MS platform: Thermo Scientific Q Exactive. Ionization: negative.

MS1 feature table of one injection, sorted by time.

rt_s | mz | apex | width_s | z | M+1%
463 | 729.335 | 1.5e5 | 9 | - | -
464 | 642.994 | 1.8e5 | 29 | - | -
464 | 281.036 | 8.6e5 | 25 | - | -
464 | 677.664 | 1.7e5 | 37 | - | -
464 | 409.320 | 2.3e5 | 22 | - | -
465 | 300.984 | 2.7e5 | 45 | - | -
465 | 72.923 | 1.1e5 | 41 | - | -
465 | 70.965 | 1.3e5 | 10 | - | -
466 | 352.989 | 3.6e5 | 45 | - | -
466 | 480.656 | 3.2e5 | 37 | - | -
466 | 766.003 | 2.1e5 | 19 | - | -
466 | 836.507 | 1.9e5 | 13 | - | -
466 | 570.992 | 1.7e5 | 46 | - | -
466 | 70.927 | 1.5e5 | 13 | - | -
466 | 142.919 | 1.4e5 | 13 | - | -
466 | 447.983 | 1.3e5 | 17 | - | -
466 | 196.973 | 1.2e5 | 46 | - | -
466 | 535.655 | 1.1e5 | 8 | - | -
466 | 438.484 | 4.0e5 | 44 | - | -
466 | 461.657 | 1.6e5 | 34 | - | -
466 | 140.923 | 1.5e5 | 13 | - | -
466 | 768.000 | 1.4e5 | 26 | - | -
466 | 498.657 | 1.2e5 | 30 | - | -
467 | 490.489 | 6.5e5 | 42 | - | -
467 | 500.321 | 5.7e5 | 41 | - | -
467 | 427.653 | 5.0e5 | 23 | - | -
467 | 488.492 | 4.9e5 | 45 | - | -
467 | 491.487 | 4.6e5 | 45 | - | -
467 | 487.493 | 2.8e5 | 45 | - | -
467 | 305.067 | 2.5e5 | 25 | - | -
467 | 410.651 | 2.2e5 | 13 | - | -
467 | 543.492 | 2.1e5 | 28 | - | -
467 | 606.327 | 1.9e5 | 4 | - | -
467 | 482.653 | 1.9e5 | 28 | - | -
467 | 658.665 | 1.8e5 | 11 | - | -
467 | 596.495 | 1.8e5 | 44 | - | -
467 | 433.492 | 1.6e5 | 23 | - | -
467 | 493.484 | 1.6e5 | 29 | - | -
467 | 694.334 | 1.4e5 | 7 | - | -
467 | 661.327 | 1.1e5 | 27 | - | -
